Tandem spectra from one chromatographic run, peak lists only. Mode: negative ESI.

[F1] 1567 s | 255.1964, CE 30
|m/z (Th)|INTENSITY|
|:-:|:-:|
|173.080|100|
|216.210|97|

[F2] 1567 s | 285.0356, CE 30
|m/z (Th)|INTENSITY|
|:-:|:-:|
|59.014|17|
|121.029|100|
|122.033|4|
|141.017|6|
|198.903|3|
|203.033|31|

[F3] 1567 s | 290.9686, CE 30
|m/z (Th)|INTENSITY|
|:-:|:-:|
|59.014|22|
|61.988|100|
|127.001|21|
|141.017|9|

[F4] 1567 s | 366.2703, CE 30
|m/z (Th)|INTENSITY|
|:-:|:-:|
|59.014|15|
|61.988|14|
|119.947|61|
|121.029|100|
|141.017|13|
|203.034|39|
|221.814|10|
|284.267|42|
|293.993|10|

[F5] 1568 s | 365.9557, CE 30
|m/z (Th)|INTENSITY|
|:-:|:-:|
|59.014|14|
|61.988|7|
|104.000|5|
|119.947|30|
|283.264|100|
|284.267|26|
|335.882|5|

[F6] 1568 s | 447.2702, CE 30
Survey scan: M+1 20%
|m/z (Th)|INTENSITY|
|:-:|:-:|
|59.014|31|
|118.969|49|
|119.948|79|
|123.893|21|
|141.017|67|
|283.264|100|
|365.268|90|
|406.401|22|

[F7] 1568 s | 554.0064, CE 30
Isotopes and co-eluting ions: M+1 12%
|m/z (Th)|INTENSITY|
|:-:|:-:|
|61.988|25|
|71.485|15|
|74.218|17|
|97.924|15|
|143.991|100|

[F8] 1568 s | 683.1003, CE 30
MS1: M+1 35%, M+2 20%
|m/z (Th)|INTENSITY|
|:-:|:-:|
|74.386|86|
|88.887|89|
|95.723|88|
|113.330|74|
|161.480|100|
|357.193|87|
|586.169|94|

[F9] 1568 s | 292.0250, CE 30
|m/z (Th)|INTENSITY|
|:-:|:-:|
|54.977|28|
|59.014|98|
|61.988|100|
|120.969|27|
|187.029|27|
|193.161|47|
|248.202|97|

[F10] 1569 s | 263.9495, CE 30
|m/z (Th)|INTENSITY|
|:-:|:-:|
|55.811|100|
|59.014|89|
|63.973|89|
|65.907|71|
|136.184|88|

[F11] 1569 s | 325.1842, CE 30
|m/z (Th)|INTENSITY|
|:-:|:-:|
|51.472|36|
|77.533|33|
|94.434|33|
|249.118|32|
|325.186|100|

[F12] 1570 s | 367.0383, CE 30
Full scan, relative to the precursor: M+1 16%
|m/z (Th)|INTENSITY|
|:-:|:-:|
|59.014|9|
|121.029|100|
|141.017|14|
|203.032|59|
|284.268|21|

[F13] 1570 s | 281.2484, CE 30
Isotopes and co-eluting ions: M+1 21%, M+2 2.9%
|m/z (Th)|INTENSITY|
|:-:|:-:|
|116.972|9|
|281.249|100|

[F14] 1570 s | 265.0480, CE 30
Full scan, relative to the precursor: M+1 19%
|m/z (Th)|INTENSITY|
|:-:|:-:|
|51.949|14|
|57.749|13|
|59.257|14|
|73.664|12|
|121.029|100|
|207.730|14|

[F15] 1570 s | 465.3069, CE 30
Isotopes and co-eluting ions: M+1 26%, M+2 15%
|m/z (Th)|INTENSITY|
|:-:|:-:|
|59.014|100|
|91.325|16|
|295.754|15|
|405.287|40|

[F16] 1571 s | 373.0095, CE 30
|m/z (Th)|INTENSITY|
|:-:|:-:|
|59.014|32|
|61.988|100|
|98.033|20|
|127.002|63|
|141.017|61|
|143.991|42|
|327.894|22|

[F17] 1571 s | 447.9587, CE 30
|m/z (Th)|INTENSITY|
|:-:|:-:|
|59.014|26|
|62.040|30|
|83.909|22|
|119.947|100|
|283.265|68|
|365.269|53|

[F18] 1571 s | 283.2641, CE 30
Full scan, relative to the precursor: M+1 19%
|m/z (Th)|INTENSITY|
|:-:|:-:|
|118.969|1|
|283.264|100|

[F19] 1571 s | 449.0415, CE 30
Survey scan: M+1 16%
|m/z (Th)|INTENSITY|
|:-:|:-:|
|55.576|11|
|57.133|10|
|60.593|11|
|80.476|14|
|96.521|14|
|121.029|68|
|141.017|47|
|203.033|100|

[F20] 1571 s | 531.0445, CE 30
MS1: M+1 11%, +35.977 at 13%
|m/z (Th)|INTENSITY|
|:-:|:-:|
|80.109|21|
|91.943|18|
|121.030|41|
|141.017|74|
|203.032|100|
|470.950|20|

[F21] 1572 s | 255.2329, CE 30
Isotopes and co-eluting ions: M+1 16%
|m/z (Th)|INTENSITY|
|:-:|:-:|
|255.162|1|
|255.204|3|
|255.233|100|
|255.304|1|

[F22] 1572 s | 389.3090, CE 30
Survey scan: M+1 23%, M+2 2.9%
|m/z (Th)|INTENSITY|
|:-:|:-:|
|59.014|100|
|61.988|3|
|143.991|7|

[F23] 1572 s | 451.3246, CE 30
|m/z (Th)|INTENSITY|
|:-:|:-:|
|61.988|17|
|119.947|9|
|121.029|100|
|129.119|7|
|143.992|18|
|146.966|15|
|178.107|9|
|206.008|11|

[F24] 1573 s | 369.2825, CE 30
|m/z (Th)|INTENSITY|
|:-:|:-:|
|56.954|19|
|59.014|100|
|61.988|62|
|92.003|23|
|119.947|27|
|141.017|30|
|146.966|38|
|153.907|25|
|206.007|25|
|287.994|30|
|369.286|92|

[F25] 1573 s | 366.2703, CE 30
|m/z (Th)|INTENSITY|
|:-:|:-:|
|61.988|15|
|111.997|13|
|119.947|75|
|121.030|100|
|141.017|18|
|203.032|56|
|284.267|55|
|308.973|13|

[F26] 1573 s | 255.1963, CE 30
|m/z (Th)|INTENSITY|
|:-:|:-:|
|255.164|1|
|255.204|3|
|255.233|100|

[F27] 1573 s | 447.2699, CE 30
|m/z (Th)|INTENSITY|
|:-:|:-:|
|59.014|28|
|118.970|28|
|119.947|58|
|141.017|49|
|283.264|100|
|365.270|74|
|436.858|20|

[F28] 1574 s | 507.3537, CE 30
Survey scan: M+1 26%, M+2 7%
|m/z (Th)|INTENSITY|
|:-:|:-:|
|54.160|21|
|59.014|100|
|64.094|19|
|96.689|22|
|134.657|18|

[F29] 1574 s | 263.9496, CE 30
|m/z (Th)|INTENSITY|
|:-:|:-:|
|56.837|78|
|60.753|97|
|62.532|100|
|85.702|80|
|227.480|87|

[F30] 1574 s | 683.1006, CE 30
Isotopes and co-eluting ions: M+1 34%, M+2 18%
|m/z (Th)|INTENSITY|
|:-:|:-:|
|171.864|91|
|200.358|92|
|254.500|100|
|380.416|99|

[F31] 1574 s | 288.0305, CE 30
|m/z (Th)|INTENSITY|
|:-:|:-:|
|59.014|100|
|203.973|14|
|227.973|17|
|228.980|5|

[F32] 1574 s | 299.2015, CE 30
|m/z (Th)|INTENSITY|
|:-:|:-:|
|59.014|50|
|217.004|73|
|266.074|19|
|299.199|100|

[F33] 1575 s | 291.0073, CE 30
|m/z (Th)|INTENSITY|
|:-:|:-:|
|59.014|17|
|61.988|100|
|127.002|26|
|141.017|14|
|156.184|7|
|240.843|7|
|254.997|6|
|266.833|7|

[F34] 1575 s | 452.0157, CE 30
|m/z (Th)|INTENSITY|
|:-:|:-:|
|58.916|7|
|61.988|25|
|121.029|100|
|122.033|12|
|141.017|11|
|206.008|15|

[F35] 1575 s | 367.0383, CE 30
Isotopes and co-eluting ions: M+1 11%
|m/z (Th)|INTENSITY|
|:-:|:-:|
|101.920|7|
|121.029|100|
|203.032|54|
|308.972|9|

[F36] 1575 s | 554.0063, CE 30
|m/z (Th)|INTENSITY|
|:-:|:-:|
|61.988|33|
|109.989|15|
|143.992|100|
|146.188|13|

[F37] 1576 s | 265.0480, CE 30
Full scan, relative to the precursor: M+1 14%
|m/z (Th)|INTENSITY|
|:-:|:-:|
|62.879|13|
|64.231|11|
|66.466|11|
|82.414|13|
|91.490|13|
|121.029|100|
|213.022|12|

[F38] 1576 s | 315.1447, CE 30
|m/z (Th)|INTENSITY|
|:-:|:-:|
|59.014|100|
|78.933|28|
|120.048|30|
|158.918|34|
|170.805|36|
|185.067|33|
|206.889|34|
|255.236|58|
|315.143|55|

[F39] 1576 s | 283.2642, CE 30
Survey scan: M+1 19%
|m/z (Th)|INTENSITY|
|:-:|:-:|
|118.969|1|
|283.264|100|

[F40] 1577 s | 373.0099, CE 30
|m/z (Th)|INTENSITY|
|:-:|:-:|
|59.014|47|
|61.988|94|
|101.857|20|
|127.001|100|
|141.017|56|
|239.280|18|

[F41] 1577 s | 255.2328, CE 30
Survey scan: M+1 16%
|m/z (Th)|INTENSITY|
|:-:|:-:|
|173.046|2|
|255.233|100|

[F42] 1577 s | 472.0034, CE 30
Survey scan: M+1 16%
|m/z (Th)|INTENSITY|
|:-:|:-:|
|59.889|11|
|61.988|38|
|143.991|100|
|204.173|13|
|280.096|10|

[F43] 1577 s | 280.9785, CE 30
|m/z (Th)|INTENSITY|
|:-:|:-:|
|94.981|20|
|114.880|21|
|116.972|100|

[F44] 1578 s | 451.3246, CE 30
|m/z (Th)|INTENSITY|
|:-:|:-:|
|61.988|35|
|121.030|100|
|141.017|29|
|161.925|15|
|206.008|17|

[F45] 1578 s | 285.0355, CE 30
|m/z (Th)|INTENSITY|
|:-:|:-:|
|59.014|20|
|87.009|4|
|89.873|4|
|107.075|5|
|121.029|100|
|122.033|5|
|123.893|4|
|141.017|6|
|148.154|5|
|203.032|32|

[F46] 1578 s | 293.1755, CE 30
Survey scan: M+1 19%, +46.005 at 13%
|m/z (Th)|INTENSITY|
|:-:|:-:|
|85.878|35|
|88.034|33|
|96.965|35|
|166.063|36|
|193.160|100|
|271.786|34|
|293.173|51|

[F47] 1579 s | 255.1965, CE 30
|m/z (Th)|INTENSITY|
|:-:|:-:|
|173.045|93|
|255.199|100|

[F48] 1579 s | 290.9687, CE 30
|m/z (Th)|INTENSITY|
|:-:|:-:|
|53.972|13|
|59.014|50|
|61.988|86|
|127.001|100|
|141.017|47|
|224.055|13|
|224.822|12|
|225.850|12|

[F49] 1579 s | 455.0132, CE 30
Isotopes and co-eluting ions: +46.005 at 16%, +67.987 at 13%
|m/z (Th)|INTENSITY|
|:-:|:-:|
|59.014|27|
|61.988|20|
|127.001|72|
|141.017|100|
|226.932|17|

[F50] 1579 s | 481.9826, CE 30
|m/z (Th)|INTENSITY|
|:-:|:-:|
|58.976|13|
|59.014|18|
|61.988|23|
|141.017|72|
|235.973|100|
|281.280|13|

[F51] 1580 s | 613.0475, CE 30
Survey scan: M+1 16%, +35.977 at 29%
|m/z (Th)|INTENSITY|
|:-:|:-:|
|121.030|13|
|141.017|45|
|203.033|100|
|285.035|15|

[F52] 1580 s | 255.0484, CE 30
|m/z (Th)|INTENSITY|
|:-:|:-:|
|124.084|32|
|173.045|100|

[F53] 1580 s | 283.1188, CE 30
|m/z (Th)|INTENSITY|
|:-:|:-:|
|74.921|45|
|200.945|45|
|201.025|100|
|241.298|56|

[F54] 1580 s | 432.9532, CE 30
|m/z (Th)|INTENSITY|
|:-:|:-:|
|56.960|36|
|59.014|100|
|65.004|34|
|87.009|42|
|93.120|34|
|99.045|41|
|137.108|34|
|244.978|81|

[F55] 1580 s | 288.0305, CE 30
|m/z (Th)|INTENSITY|
|:-:|:-:|
|59.014|100|
|185.963|4|
|203.973|10|
|227.972|14|
|228.981|5|

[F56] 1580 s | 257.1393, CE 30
|m/z (Th)|INTENSITY|
|:-:|:-:|
|50.970|57|
|56.024|57|
|171.171|63|
|238.881|57|
|257.143|100|

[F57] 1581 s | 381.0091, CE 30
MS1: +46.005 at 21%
|m/z (Th)|INTENSITY|
|:-:|:-:|
|52.142|11|
|59.014|15|
|71.842|11|
|72.170|10|
|93.133|10|
|217.003|100|

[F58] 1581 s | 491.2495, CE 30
|m/z (Th)|INTENSITY|
|:-:|:-:|
|54.683|69|
|55.640|70|
|61.069|64|
|72.538|69|
|79.527|78|
|112.695|68|
|137.809|73|
|164.720|73|
|244.967|100|

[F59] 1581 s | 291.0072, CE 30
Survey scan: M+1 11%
|m/z (Th)|INTENSITY|
|:-:|:-:|
|59.014|64|
|61.988|19|
|127.001|100|
|141.017|53|

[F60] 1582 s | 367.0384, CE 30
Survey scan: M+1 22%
|m/z (Th)|INTENSITY|
|:-:|:-:|
|59.014|12|
|121.029|100|
|141.018|12|
|203.032|45|

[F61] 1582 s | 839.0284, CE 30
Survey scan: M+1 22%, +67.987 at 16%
|m/z (Th)|INTENSITY|
|:-:|:-:|
|100.935|8|
|141.017|85|
|183.005|39|
|223.021|17|
|265.008|97|
|266.030|6|
|347.011|100|
|429.015|14|
|490.416|6|
|497.680|8|
|569.083|7|
|728.111|7|

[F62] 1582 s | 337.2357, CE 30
|m/z (Th)|INTENSITY|
|:-:|:-:|
|55.840|34|
|68.819|33|
|93.333|36|
|128.581|36|
|161.346|34|
|187.028|33|
|229.960|33|
|255.234|100|

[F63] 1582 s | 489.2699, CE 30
|m/z (Th)|INTENSITY|
|:-:|:-:|
|59.014|80|
|61.032|58|
|62.031|56|
|87.009|81|
|100.934|100|
|118.851|60|
|141.017|77|
|158.975|67|
|161.010|91|
|242.967|67|
|243.016|78|

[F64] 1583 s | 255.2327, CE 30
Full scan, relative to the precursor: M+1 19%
|m/z (Th)|INTENSITY|
|:-:|:-:|
|173.045|4|
|255.233|100|

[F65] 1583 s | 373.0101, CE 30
|m/z (Th)|INTENSITY|
|:-:|:-:|
|59.014|68|
|73.430|12|
|75.705|13|
|88.469|13|
|98.667|12|
|127.001|100|
|131.515|12|
|141.017|84|
|267.520|16|
|276.424|16|

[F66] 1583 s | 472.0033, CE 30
|m/z (Th)|INTENSITY|
|:-:|:-:|
|59.014|15|
|61.988|33|
|72.069|12|
|143.991|100|
|291.903|11|

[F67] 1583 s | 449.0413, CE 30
|m/z (Th)|INTENSITY|
|:-:|:-:|
|59.014|74|
|61.988|41|
|87.009|62|
|100.935|40|
|121.030|100|
|176.809|44|
|203.034|62|

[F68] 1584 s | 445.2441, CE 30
|m/z (Th)|INTENSITY|
|:-:|:-:|
|59.014|88|
|100.933|39|
|116.972|100|
|222.139|38|
|445.242|86|

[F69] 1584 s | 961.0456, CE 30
|m/z (Th)|INTENSITY|
|:-:|:-:|
|100.933|95|
|101.462|97|
|274.050|100|

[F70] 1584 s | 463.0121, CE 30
|m/z (Th)|INTENSITY|
|:-:|:-:|
|59.014|39|
|61.988|20|
|207.847|19|
|217.002|100|

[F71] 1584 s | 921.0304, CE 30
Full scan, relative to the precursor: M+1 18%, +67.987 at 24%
|m/z (Th)|INTENSITY|
|:-:|:-:|
|141.017|77|
|251.064|53|
|265.007|54|
|347.011|100|

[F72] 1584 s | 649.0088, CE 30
|m/z (Th)|INTENSITY|
|:-:|:-:|
|100.934|71|
|141.017|100|
|157.012|53|
|158.975|57|

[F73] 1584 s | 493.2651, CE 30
|m/z (Th)|INTENSITY|
|:-:|:-:|
|158.977|36|
|221.179|34|
|246.982|100|
|328.986|44|
|426.364|29|

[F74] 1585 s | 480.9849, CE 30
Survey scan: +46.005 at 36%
|m/z (Th)|INTENSITY|
|:-:|:-:|
|61.988|53|
|141.017|52|
|177.950|48|
|234.976|100|

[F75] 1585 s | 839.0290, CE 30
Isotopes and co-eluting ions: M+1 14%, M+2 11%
|m/z (Th)|INTENSITY|
|:-:|:-:|
|101.002|15|
|118.903|17|
|120.972|16|
|141.017|55|
|216.253|16|
|266.982|37|
|292.216|16|
|292.875|17|
|306.997|61|
|348.986|46|
|389.000|40|
|430.986|100|
|512.989|26|
|538.424|16|

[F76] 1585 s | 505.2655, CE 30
|m/z (Th)|INTENSITY|
|:-:|:-:|
|59.014|100|
|100.934|85|
|103.965|60|
|171.154|65|
|176.987|68|

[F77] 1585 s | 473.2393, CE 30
|m/z (Th)|INTENSITY|
|:-:|:-:|
|59.014|100|
|62.791|51|
|110.476|57|
|236.177|58|
|273.148|49|

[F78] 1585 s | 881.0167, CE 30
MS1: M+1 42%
|m/z (Th)|INTENSITY|
|:-:|:-:|
|96.946|79|
|98.118|98|
|100.330|90|
|115.117|93|
|133.798|100|
|150.534|92|
|169.262|89|
|225.513|96|

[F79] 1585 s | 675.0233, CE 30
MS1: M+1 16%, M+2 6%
|m/z (Th)|INTENSITY|
|:-:|:-:|
|141.017|100|
|158.978|60|
|265.009|69|
|467.188|42|
|480.839|47|
|532.122|50|

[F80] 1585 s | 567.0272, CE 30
|m/z (Th)|INTENSITY|
|:-:|:-:|
|86.976|27|
|100.934|23|
|141.017|100|
|157.011|57|
|223.022|27|
|374.183|27|
|480.414|27|
|485.357|26|
|516.395|26|

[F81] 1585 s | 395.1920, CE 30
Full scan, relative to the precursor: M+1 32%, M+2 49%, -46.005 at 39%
|m/z (Th)|INTENSITY|
|:-:|:-:|
|61.988|100|
|139.732|91|
|171.892|90|
|337.577|95|

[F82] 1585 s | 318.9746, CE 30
|m/z (Th)|INTENSITY|
|:-:|:-:|
|53.460|35|
|59.014|100|
|88.526|35|
|126.394|29|
|152.772|33|

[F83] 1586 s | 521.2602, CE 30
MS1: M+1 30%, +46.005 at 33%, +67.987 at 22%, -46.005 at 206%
|m/z (Th)|INTENSITY|
|:-:|:-:|
|153.085|100|
|313.163|87|
|347.065|98|
|415.234|97|

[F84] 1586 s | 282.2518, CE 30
|m/z (Th)|INTENSITY|
|:-:|:-:|
|59.014|14|
|118.880|6|
|158.912|5|
|200.945|100|
|282.251|63|

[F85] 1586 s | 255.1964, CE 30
|m/z (Th)|INTENSITY|
|:-:|:-:|
|173.047|100|
|196.921|95|

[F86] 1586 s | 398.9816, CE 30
|m/z (Th)|INTENSITY|
|:-:|:-:|
|60.433|78|
|85.830|98|
|91.905|94|
|136.243|100|
|141.018|86|
|234.976|97|

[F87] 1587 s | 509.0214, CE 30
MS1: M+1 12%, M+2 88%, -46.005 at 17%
|m/z (Th)|INTENSITY|
|:-:|:-:|
|55.118|21|
|80.608|24|
|109.513|22|
|122.651|24|
|128.974|30|
|141.017|100|
|186.264|26|
|284.542|23|
|382.938|21|

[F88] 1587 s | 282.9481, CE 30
|m/z (Th)|INTENSITY|
|:-:|:-:|
|59.014|11|
|200.945|100|

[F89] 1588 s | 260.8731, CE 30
|m/z (Th)|INTENSITY|
|:-:|:-:|
|59.014|64|
|87.009|20|
|260.873|100|

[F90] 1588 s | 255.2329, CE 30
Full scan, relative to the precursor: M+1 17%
|m/z (Th)|INTENSITY|
|:-:|:-:|
|87.009|1|
|154.947|1|
|172.958|2|
|173.046|1|
|238.869|1|
|239.869|1|
|255.233|100|

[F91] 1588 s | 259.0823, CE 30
|m/z (Th)|INTENSITY|
|:-:|:-:|
|59.014|62|
|65.920|33|
|80.878|34|
|87.009|100|
|99.046|32|
|169.970|33|
|218.803|38|

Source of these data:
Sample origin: Caenorhabditis elegans
Mass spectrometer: Thermo Orbitrap ID-X Tribrid
Method: negative mode lipidomics, C18
Genotype: osm-8(dr170) mutant
Material: whole worms (day 1 adults)
Medium: NGM plates with OP50, 51 mM NaCl
Time: day 1 adult
Sample: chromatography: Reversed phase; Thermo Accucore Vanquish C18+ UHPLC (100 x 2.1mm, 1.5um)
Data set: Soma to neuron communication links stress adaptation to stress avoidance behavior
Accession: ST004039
